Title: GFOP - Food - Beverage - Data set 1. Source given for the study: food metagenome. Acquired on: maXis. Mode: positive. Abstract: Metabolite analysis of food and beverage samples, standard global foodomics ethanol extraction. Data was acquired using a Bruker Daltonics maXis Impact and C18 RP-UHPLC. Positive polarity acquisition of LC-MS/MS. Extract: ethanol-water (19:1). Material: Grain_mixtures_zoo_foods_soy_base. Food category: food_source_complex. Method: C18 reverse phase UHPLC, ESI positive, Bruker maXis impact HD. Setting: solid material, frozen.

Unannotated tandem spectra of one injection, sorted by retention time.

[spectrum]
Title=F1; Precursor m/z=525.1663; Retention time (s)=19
85.030 4
127.038 8
136.075 3
145.048 10
162.075 7
174.044 4
183.050 9
185.040 7
192.055 6
203.045 8
245.051 17
247.050 4
263.062 11
264.075 7
273.080 6
275.061 4
305.074 4
347.094 17
365.105 100
366.108 13
367.103 4
425.115 4

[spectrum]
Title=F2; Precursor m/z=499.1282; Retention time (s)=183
167.070 5
181.051 9
205.083 6
217.084 4
218.058 5
230.054 3
233.080 100
234.083 15
417.159 12

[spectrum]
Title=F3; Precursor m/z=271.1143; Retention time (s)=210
116.983 3
146.991 5
156.018 4
165.020 8
174.026 100
175.027 5
183.029 13
199.074 4
215.130 5
255.062 17

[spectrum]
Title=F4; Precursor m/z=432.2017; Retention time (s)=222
147.045 22
153.020 19
167.069 12
255.065 14
269.077 6
273.075 70
274.079 5
301.105 19
319.111 6
373.128 100
374.131 24
432.199 6

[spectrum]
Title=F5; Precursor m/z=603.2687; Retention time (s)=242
227.059 8
245.069 28
246.074 3
263.080 63
264.083 5
281.091 4
415.165 100
416.168 22
417.168 3
433.175 5

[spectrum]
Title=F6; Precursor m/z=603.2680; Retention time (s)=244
167.070 9
227.060 12
245.070 35
246.075 4
247.085 5
263.080 75
264.088 6
281.093 6
339.121 5
341.153 3
413.167 8
415.165 100
416.164 24
417.167 6
419.158 4
433.175 5

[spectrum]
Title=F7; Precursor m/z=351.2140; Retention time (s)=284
149.095 6
247.084 6
307.184 5
332.225 6
333.201 9
349.197 20
351.213 100

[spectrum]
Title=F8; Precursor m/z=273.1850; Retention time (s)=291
91.056 5
105.070 4
117.071 4
131.087 3
141.068 3
145.027 4
149.023 6
153.017 25
161.095 5
169.065 5
197.061 4
215.069 27
243.064 15
244.066 3
253.048 8
271.060 100

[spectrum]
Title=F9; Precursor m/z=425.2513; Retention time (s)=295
96.045 11
110.060 10
118.086 5
365.196 5
423.234 14
425.250 100

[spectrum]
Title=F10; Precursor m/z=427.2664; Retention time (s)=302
118.084 2
135.081 1
155.104 1
229.082 1
247.089 1
269.135 1
365.189 1
367.182 2
385.188 1
410.256 1
424.242 1
425.251 24
425.304 1
427.267 100

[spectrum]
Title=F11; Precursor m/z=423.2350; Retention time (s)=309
109.027 4
125.095 18
153.095 4
158.091 4
161.133 4
171.103 8
189.113 8
211.091 5
217.145 17
227.126 8
245.138 15
246.140 5
263.077 4
267.119 4
277.215 4
295.154 4
325.163 7
387.237 5
420.277 5
421.220 16
421.297 4
423.234 100

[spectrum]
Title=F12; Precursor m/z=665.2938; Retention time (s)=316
155.108 3
335.052 19
336.056 4
349.198 4
350.200 5
351.214 100
352.218 20
353.230 86
354.233 19

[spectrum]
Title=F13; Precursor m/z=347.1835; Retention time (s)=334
81.069 7
93.072 9
97.101 6
107.046 5
109.101 9
111.074 5
119.085 5
121.104 7
125.095 9
131.086 5
133.101 8
137.095 9
145.101 5
149.097 6
155.105 8
161.096 6
173.118 10
275.207 6
289.175 6
293.211 6
305.175 5
347.183 100

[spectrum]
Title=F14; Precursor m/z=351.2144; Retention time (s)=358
135.118 5
209.115 5
349.175 12
351.216 100

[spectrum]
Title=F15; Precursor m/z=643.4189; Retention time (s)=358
331.188 35
332.191 6
333.204 100
334.208 23
335.215 6

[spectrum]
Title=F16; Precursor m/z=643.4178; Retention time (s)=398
188.092 4
277.217 4
295.227 4
331.188 14
333.203 100
334.207 23
335.218 30
336.222 4
337.237 6
337.274 10
338.277 4
556.305 4

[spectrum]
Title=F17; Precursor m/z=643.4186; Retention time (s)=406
333.204 100
334.207 21
335.219 28
336.223 4

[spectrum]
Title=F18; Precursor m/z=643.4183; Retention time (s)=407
333.203 100
334.207 21
335.219 26
336.221 4
337.233 4

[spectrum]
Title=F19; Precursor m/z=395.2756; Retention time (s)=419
135.117 6
392.241 9
393.253 13
395.278 100

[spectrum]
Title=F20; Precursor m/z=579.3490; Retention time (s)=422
95.086 1
121.096 1
125.095 1
227.129 1
263.123 2
267.121 3
283.115 1
293.207 2
319.228 1
335.220 5
336.223 1
389.232 1
391.243 4
439.231 3
453.233 1
465.242 2
479.269 3
561.341 2
562.336 1
576.323 2
577.335 15
579.349 100

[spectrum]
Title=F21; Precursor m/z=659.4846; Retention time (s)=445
125.096 4
263.125 4
275.126 8
277.144 4
277.216 6
291.194 5
293.212 5
317.209 64
318.212 13
333.202 6
335.218 6
343.224 4
347.180 4
349.195 11
351.218 7
363.252 19
364.251 4
365.266 100
366.270 21
367.208 4
657.345 4
657.400 16

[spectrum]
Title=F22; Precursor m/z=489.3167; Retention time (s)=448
247.130 32
248.131 6
304.200 11
317.207 5
335.223 3
376.222 7
377.224 3
471.302 5
487.300 6
489.318 100

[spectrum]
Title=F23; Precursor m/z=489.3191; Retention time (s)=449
139.112 3
147.119 3
173.115 3
247.131 39
248.135 7
261.147 6
304.195 8
305.212 4
317.209 19
319.219 3
376.226 11
377.241 3
471.296 7
486.331 4
487.300 6
489.321 100

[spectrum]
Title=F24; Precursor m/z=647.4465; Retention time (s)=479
184.073 5
195.100 7
317.208 6
321.239 8
333.203 11
334.208 5
335.219 41
336.221 9
337.229 4
349.202 4
349.269 4
351.215 8
351.254 3
353.186 3
353.232 19
354.236 4
373.241 4
545.341 3
627.420 5
644.423 7
645.433 100
647.447 90

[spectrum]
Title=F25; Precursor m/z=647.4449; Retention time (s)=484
137.094 3
184.073 17
195.102 8
247.131 4
317.206 4
318.213 4
333.204 18
334.208 4
335.219 49
336.223 11
349.203 7
351.217 11
353.235 4
445.257 5
644.421 12
645.434 100
647.447 62

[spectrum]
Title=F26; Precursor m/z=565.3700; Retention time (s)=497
211.088 3
267.120 5
377.271 4
563.359 17
565.371 100

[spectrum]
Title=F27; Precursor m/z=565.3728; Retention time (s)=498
267.114 4
277.220 2
321.239 4
562.343 3
563.356 13
565.370 100

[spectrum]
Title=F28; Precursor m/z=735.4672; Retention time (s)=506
123.116 3
184.073 73
185.079 5
277.225 3
313.199 4
331.219 6
387.245 4
405.295 5
437.213 11
439.222 3
529.346 3
547.354 8
701.453 3
703.471 3
717.453 7
718.455 3
719.467 4
732.435 10
732.544 9
733.442 33
735.467 100

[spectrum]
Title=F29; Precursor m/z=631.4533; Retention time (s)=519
317.208 20
319.223 17
320.228 4
333.193 5
335.219 32
336.222 6
353.233 5
611.432 4
613.449 5
628.424 18
629.437 64
631.453 100

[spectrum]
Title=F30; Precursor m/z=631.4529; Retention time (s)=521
317.208 27
318.216 5
319.224 25
320.226 11
333.206 5
335.174 4
335.220 42
336.223 13
337.235 6
353.234 11
628.425 25
629.438 94
631.452 100
